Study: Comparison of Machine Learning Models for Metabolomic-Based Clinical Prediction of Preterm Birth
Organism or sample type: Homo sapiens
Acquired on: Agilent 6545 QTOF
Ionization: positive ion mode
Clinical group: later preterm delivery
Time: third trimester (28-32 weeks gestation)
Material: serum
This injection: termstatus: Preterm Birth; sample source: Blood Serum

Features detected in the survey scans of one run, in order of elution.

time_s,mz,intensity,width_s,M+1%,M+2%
531,359.221,4.7e2,11,-,-
531,143.072,4.4e2,3,-,-
531,181.076,7.1e2,4,-,-
531,234.148,5.2e2,3,-,-
532,483.302,5.4e2,12,-,-
533,651.427,2.1e3,11,-,-
534,274.180,6.7e2,5,-,-
534,449.213,7.1e2,5,-,-
534,652.430,6.4e2,13,-,-
535,267.192,7.4e2,4,-,-
535,317.171,7.2e2,5,-,-
535,461.288,4.4e2,9,-,-
535,325.161,1.6e3,6,-,-
535,319.187,1.5e3,11,27,-
535,351.176,4.5e2,5,-,-
535,247.166,2.3e3,5,-,-
535,296.161,1.6e3,5,29,-
536,363.176,7.5e2,4,-,-
536,291.192,4.7e2,16,-,-
536,251.197,1.6e3,5,23,-
536,281.208,1.3e3,4,-,-
536,278.208,1.2e3,5,-,-
536,267.156,5.2e2,7,-,-
536,323.146,1.9e3,6,21,-
536,299.080,1.8e3,4,-,-
536,411.205,1.4e3,3,30,-
536,276.195,1.3e3,4,-,-
536,341.156,1.1e3,5,-,-
536,197.084,8.6e2,4,-,-
536,285.147,7.4e2,4,-,-
536,203.102,6.7e2,2,-,-
536,285.107,6.6e2,2,-,-
536,425.252,5.1e2,4,-,-
536,283.152,4.8e2,4,-,-
536,353.192,4.6e2,5,-,-
537,271.086,1.1e3,4,-,-
537,238.111,9.6e2,4,-,-
537,244.128,8.2e2,5,-,-
537,90.976,6.8e2,5,-,-
537,331.149,6.3e2,4,-,-
537,226.951,5.2e2,6,-,-
537,313.234,4.6e2,3,-,-
537,140.068,1.2e3,5,-,-
537,297.110,9.3e2,4,-,-
537,333.166,4.9e2,3,-,-
537,284.116,4.4e2,4,-,-
537,607.401,2.8e3,12,29,-
537,425.213,1.3e3,3,-,-
537,380.254,7.2e2,9,-,-
537,623.341,4.4e2,3,-,-
538,241.177,2.9e3,4,10,-
538,142.976,1.4e3,132,-,-
538,520.321,6.3e2,11,65,-
538,645.323,5.0e2,4,-,-
538,542.332,4.5e2,14,-,-
538,209.190,1.6e3,4,-,-
539,191.179,7.1e2,5,-,-
539,395.229,9.7e2,4,-,-
539,261.145,6.0e2,6,-,-
540,227.082,9.3e2,3,-,-
540,119.086,7.0e2,4,-,-
540,460.268,2.2e3,3,27,-
540,234.148,2.2e3,3,-,-
540,851.395,1.9e3,3,39,-
541,622.388,4.6e2,13,-,-
541,490.289,2.9e3,5,-,-
541,253.631,2.8e3,5,28,-
541,295.189,1.9e3,4,15,-
541,498.307,1.1e3,12,-,-
541,285.203,5.2e2,4,-,-
542,187.586,1.2e3,3,-,-
542,321.202,4.8e2,6,-,-
542,491.292,8.1e2,5,-,-
542,297.240,8.0e2,3,-,-
542,255.192,7.1e2,4,-,-
543,600.375,5.1e2,14,-,-
543,239.162,8.1e2,4,-,-
543,186.185,5.4e2,9,-,-
544,176.143,2.8e3,5,14,-
544,335.218,5.6e2,22,-,-
544,224.143,1.3e3,4,-,-
544,498.809,4.7e2,13,-,-
544,121.088,1.7e3,5,-,-
544,578.362,5.5e2,13,65,-
545,619.400,9.5e2,7,32,-
545,122.096,1.9e3,7,-,-
545,183.174,5.3e2,3,-,-
545,476.294,1.5e3,13,43,-
546,547.343,1.1e3,6,-,-
546,134.096,5.4e2,5,-,-
546,251.163,1.0e3,4,-,-
546,275.161,5.8e2,13,-,-
547,454.281,1.9e3,10,-,-
547,292.190,5.4e2,6,-,-
548,274.180,5.5e2,5,-,-
548,451.804,4.8e2,14,-,-
548,276.195,3.3e3,4,20,-
548,323.146,1.5e3,5,-,-
548,198.601,9.9e2,4,-,-
548,454.783,8.5e2,13,-,-
549,307.223,9.3e2,7,-,-
549,279.192,7.2e2,10,-,-
550,494.323,1.6e3,4,28,-
550,266.638,7.1e2,4,-,-
550,293.207,5.1e2,10,-,-
550,518.323,2.9e3,4,-,-
550,432.268,2.0e3,12,-,-
550,278.639,1.1e3,4,-,-
550,540.304,1.1e3,4,-,-
550,473.145,4.6e2,9,-,-
550,329.207,6.1e2,7,-,-
550,516.305,5.5e2,5,-,-
551,255.156,4.4e2,6,-,-
551,432.770,1.1e3,11,-,-
552,365.171,1.5e3,4,27,-
552,290.639,7.7e2,4,-,-
552,429.790,4.4e2,13,-,-
552,495.189,8.5e2,3,-,-
552,324.140,7.6e2,3,-,-
552,564.304,7.6e2,3,-,-
553,542.323,2.2e3,4,25,-
553,242.117,2.7e3,4,33,-
553,427.267,9.5e2,4,-,-
553,483.225,8.8e2,3,-,-
553,235.166,6.9e2,13,-,-
553,489.243,6.9e2,3,-,-
553,722.464,6.3e2,6,-,-
553,112.956,4.7e2,63,-,-
553,445.278,2.9e3,3,20,-
553,337.233,9.5e2,4,-,-
553,462.305,5.0e2,3,-,-
554,319.187,1.3e3,5,-,-
554,410.757,9.6e2,12,27,-
554,356.278,6.2e2,4,-,-
554,797.520,5.8e2,12,-,-
555,311.218,6.1e2,3,-,-
555,293.172,5.0e2,12,-,-
555,410.255,2.1e3,13,12,-
555,251.162,6.2e2,4,-,-
555,265.177,5.4e2,12,-,-
555,753.495,1.2e3,11,-,-
555,278.176,4.6e2,4,-,-
556,439.229,5.2e2,4,-,-
556,445.198,5.3e2,10,-,-
556,571.856,4.4e2,13,-,-
556,227.200,2.8e3,4,20,-
557,153.591,6.4e2,3,-,-
557,388.242,2.0e3,12,40,-
557,593.367,5.8e2,14,-,-
557,295.188,5.5e2,6,-,-
558,279.098,2.6e3,4,17,-
558,305.208,1.5e3,5,20,-
558,111.117,4.5e2,3,-,-
558,148.581,5.0e2,2,-,-
558,199.169,4.6e2,3,-,-
559,571.355,7.4e2,13,-,-
559,239.162,4.5e2,4,-,-
560,679.459,2.8e3,7,31,-
560,431.296,2.6e3,7,22,-
560,267.192,6.7e2,4,-,-
560,549.843,5.8e2,13,-,-
561,279.155,7.4e2,5,-,-
561,104.107,4.4e2,3,-,-
561,709.469,2.4e3,11,33,-
561,549.341,1.1e3,13,-,-
561,383.166,5.2e2,5,-,-
562,365.171,1.3e3,4,25,-
562,261.182,4.9e2,7,-,-
562,366.229,7.2e2,9,-,-
564,353.228,1.2e3,5,-,-
564,527.830,7.8e2,11,-,-
564,170.096,6.5e2,5,-,-
565,274.180,3.2e3,4,18,-
565,527.328,1.4e3,12,-,-
565,237.146,5.4e2,4,-,-
565,439.229,4.6e2,2,-,-
566,291.156,1.4e3,4,-,-
566,258.080,9.2e2,4,-,-
566,421.117,6.5e2,4,-,-
566,197.594,5.1e2,4,-,-
566,366.164,3.2e3,3,21,-
566,401.173,2.7e3,4,21,-
566,336.195,2.6e3,3,39,-
566,178.088,1.6e3,4,-,-
566,418.163,1.3e3,4,-,-
566,217.158,1.2e3,4,-,-
566,573.365,1.1e3,3,43,-
566,551.383,1.1e3,3,39,-
566,329.207,1.0e3,5,-,-
566,343.187,5.4e2,3,-,-
566,299.106,5.2e2,4,-,-
566,248.201,5.1e2,3,-,-
566,259.168,2.4e3,6,18,-
566,360.147,9.0e2,4,-,-
566,57.069,7.6e2,5,-,-
566,231.174,5.7e2,4,-,-
566,227.100,5.4e2,4,-,-
566,453.275,5.3e2,3,-,-
566,434.148,4.4e2,3,-,-
567,220.133,1.5e3,4,-,-
567,228.101,9.2e2,4,-,-
567,234.185,7.9e2,3,-,-
567,315.681,5.3e2,2,-,-
567,367.208,4.5e2,4,-,-
567,485.145,8.5e2,4,-,-
567,157.575,6.4e2,4,-,-
567,325.176,5.3e2,6,-,-
567,666.446,1.1e3,11,23,-
567,303.155,4.4e2,5,-,-
568,305.208,1.5e3,15,23,-
568,478.291,6.0e2,4,-,-
568,505.315,1.9e3,15,54,-
569,201.976,5.9e2,42,-,-
569,337.104,2.3e3,4,-,-
569,295.187,1.0e3,6,-,-
569,502.837,5.4e2,14,-,-
569,277.177,5.3e2,9,-,-
570,249.182,3.0e3,5,-,-
570,92.006,4.7e2,35,-,-
570,338.107,4.6e2,4,-,-
570,359.218,1.6e3,4,24,-
570,387.270,4.6e2,5,-,-
571,317.171,1.0e3,4,-,-
571,334.135,5.0e2,4,-,-
571,483.302,2.4e3,12,52,-
571,332.137,1.5e3,3,-,-
571,215.582,6.3e2,4,-,-
571,310.156,6.1e2,4,-,-
571,433.218,4.5e2,2,-,-
572,341.207,2.0e3,4,18,-
572,502.291,4.9e2,3,-,-
572,279.156,1.1e3,4,-,-
572,280.149,1.5e3,4,-,-
572,480.824,6.5e2,11,-,-
572,472.311,4.5e2,9,-,-
573,288.633,6.4e2,4,-,-
574,200.201,7.1e2,4,-,-
574,482.323,1.6e3,5,-,-
574,209.153,9.0e2,4,-,-
574,357.278,8.9e2,4,-,-
574,260.638,7.6e2,5,-,-
574,461.791,1.4e3,12,-,-
574,504.304,6.0e2,6,-,-
575,566.320,1.1e3,5,28,-
575,622.389,6.8e2,12,77,-
576,461.289,3.1e3,12,14,-
576,291.646,1.4e3,4,27,-
576,458.811,7.9e2,10,-,-
577,677.442,5.3e2,8,-,-
578,481.276,9.0e2,4,-,-
578,250.180,8.3e2,14,-,-
578,428.285,4.4e2,10,-,-
578,157.083,1.1e3,96,-,-
578,600.375,9.0e2,10,-,-
578,311.126,6.0e2,4,-,-
578,258.623,1.4e3,3,33,-
578,335.218,6.5e2,5,-,-
578,572.435,5.0e2,11,-,-
578,252.126,5.0e2,3,-,-
579,500.273,1.6e3,3,24,-
579,439.778,1.6e3,9,-,-
579,526.296,1.1e3,5,-,-
579,453.244,9.3e2,2,-,-
579,313.096,8.2e2,4,-,-
579,359.218,8.2e2,3,-,-
579,284.330,7.0e2,10,-,-
579,363.177,6.6e2,4,-,-
579,335.181,5.0e2,11,-,-
579,291.231,2.2e3,3,23,-
579,605.385,7.5e2,6,-,-
579,235.168,6.6e2,5,-,-
579,437.299,4.3e2,6,-,-
579,179.106,1.5e3,4,-,-
579,123.044,6.1e2,4,-,-
580,524.274,7.8e2,3,-,-
580,600.877,5.0e2,14,-,-
580,502.292,3.1e3,3,26,-
580,270.623,7.0e2,3,-,-
581,578.393,1.3e3,10,-,-
581,347.217,8.1e2,5,-,-
581,436.798,7.3e2,12,-,-
581,293.150,4.9e2,5,-,-
582,140.068,2.5e3,7,-,-
582,525.302,2.0e3,6,-,-
582,578.363,1.1e3,14,72,-
582,303.646,5.4e2,6,-,-
582,330.117,4.8e2,7,-,-
582,275.161,4.8e2,6,-,-
582,569.341,6.5e2,5,-,-
582,855.562,6.1e2,12,-,-
583,627.298,2.7e3,4,30,-
583,590.320,1.9e3,3,31,-
583,287.130,1.1e3,5,-,-
583,200.201,1.1e3,4,-,-
583,619.255,6.4e2,5,-,-
583,271.657,6.1e2,6,-,-
583,610.307,2.7e3,4,25,-
583,288.633,2.5e3,5,41,-
583,287.632,1.2e3,5,29,-
583,325.670,6.4e2,6,-,-
583,281.643,5.4e2,6,-,-
583,642.245,4.6e2,5,-,-
583,568.337,2.3e3,4,-,-
583,604.291,1.3e3,6,30,-
583,801.986,1.2e3,2,95,-
583,289.631,1.2e3,4,-,-
583,621.280,1.0e3,6,37,-
583,548.299,6.4e2,4,-,-
583,546.795,4.7e2,4,99,-
584,811.537,1.2e3,9,-,-
584,558.292,6.8e2,3,-,-
584,813.986,5.3e2,3,101,-
584,299.218,7.5e2,5,-,-
584,550.303,5.8e2,3,-,-
585,551.311,1.4e3,4,57,-
585,300.633,6.3e2,6,-,-
585,812.540,4.6e2,10,-,-
585,453.244,8.8e2,4,-,-
585,651.298,4.9e2,5,-,-
586,417.765,1.1e3,14,36,-
586,236.221,5.1e2,3,-,-
587,417.263,2.9e3,14,-,-
587,556.349,1.5e3,14,64,-
587,307.166,1.3e3,4,-,-
587,219.195,1.0e3,4,-,-
587,291.192,9.1e2,5,-,-
587,339.192,7.2e2,4,-,-
587,314.341,5.5e2,9,-,-
588,414.785,6.6e2,14,-,-
588,325.176,6.1e2,4,-,-
588,327.213,6.4e2,3,-,-
588,395.752,1.1e3,10,-,-
589,273.109,3.1e3,4,15,-
589,347.160,1.3e3,5,-,-
589,352.198,6.4e2,3,-,-
589,454.291,8.7e2,4,-,-
590,768.514,6.5e2,12,-,-
590,279.194,1.4e3,4,-,-
590,295.189,4.5e2,7,-,-
590,391.163,6.4e2,4,-,-
590,202.591,5.1e2,4,-,-
590,347.180,4.9e2,4,-,-
591,738.503,5.1e2,9,-,-
591,535.339,4.5e2,12,-,-
592,767.511,1.8e3,12,-,-
592,263.197,8.1e2,5,-,-
592,531.858,6.2e2,12,66,-
592,737.500,1.5e3,8,-,-
592,184.003,4.4e2,9,-,-
593,395.250,2.6e3,11,13,-
593,534.336,2.2e3,11,52,-
594,297.145,4.4e2,5,-,-
594,373.237,7.7e2,12,-,-
595,512.323,2.9e3,13,48,-
596,321.239,5.4e2,36,-,-
596,317.207,6.0e2,10,-,-
596,513.326,5.9e2,13,-,-
596,724.488,1.1e3,11,-,-
596,651.409,4.9e2,16,-,-
597,315.194,1.7e3,4,24,-
597,218.105,1.1e3,4,29,-
597,332.137,1.3e3,4,-,-
597,435.134,5.7e2,3,-,-
597,337.176,4.9e2,3,-,-
597,274.180,2.3e3,3,-,-
597,197.593,1.1e3,3,32,-
597,421.745,8.6e2,3,47,-
597,236.095,5.1e2,4,-,-
598,489.338,2.5e3,7,26,-
598,349.168,1.1e3,4,53,-
598,368.218,6.7e2,3,-,-
598,723.485,3.1e3,10,-,-
598,400.124,1.4e3,3,-,-
598,546.353,1.0e3,5,35,-
598,177.080,8.3e2,3,-,-
598,509.845,7.0e2,13,-,-
598,165.054,5.7e2,5,-,-
598,350.166,5.2e2,3,-,-
598,161.096,2.9e3,4,-,-
598,194.593,2.7e3,4,28,-
598,393.157,2.6e3,4,21,-
598,328.178,2.1e3,3,44,-
598,332.221,1.8e3,4,19,-
598,107.966,9.5e2,19,-,-
598,410.147,9.5e2,4,-,-
598,670.314,7.0e2,3,-,-
598,408.122,6.1e2,5,-,-
598,359.218,5.6e2,4,-,-
598,275.183,4.9e2,4,-,-
599,206.101,2.6e3,4,28,-
599,215.106,2.3e3,5,27,-
599,249.183,2.1e3,5,17,-
599,449.148,1.3e3,4,28,-
599,165.075,7.3e2,4,-,-
599,297.239,5.6e2,4,-,-
599,203.107,5.4e2,5,-,-
599,221.116,5.3e2,4,-,-
599,370.257,7.7e2,4,-,-
599,639.385,5.6e2,3,-,-
599,490.812,1.7e3,11,-,-
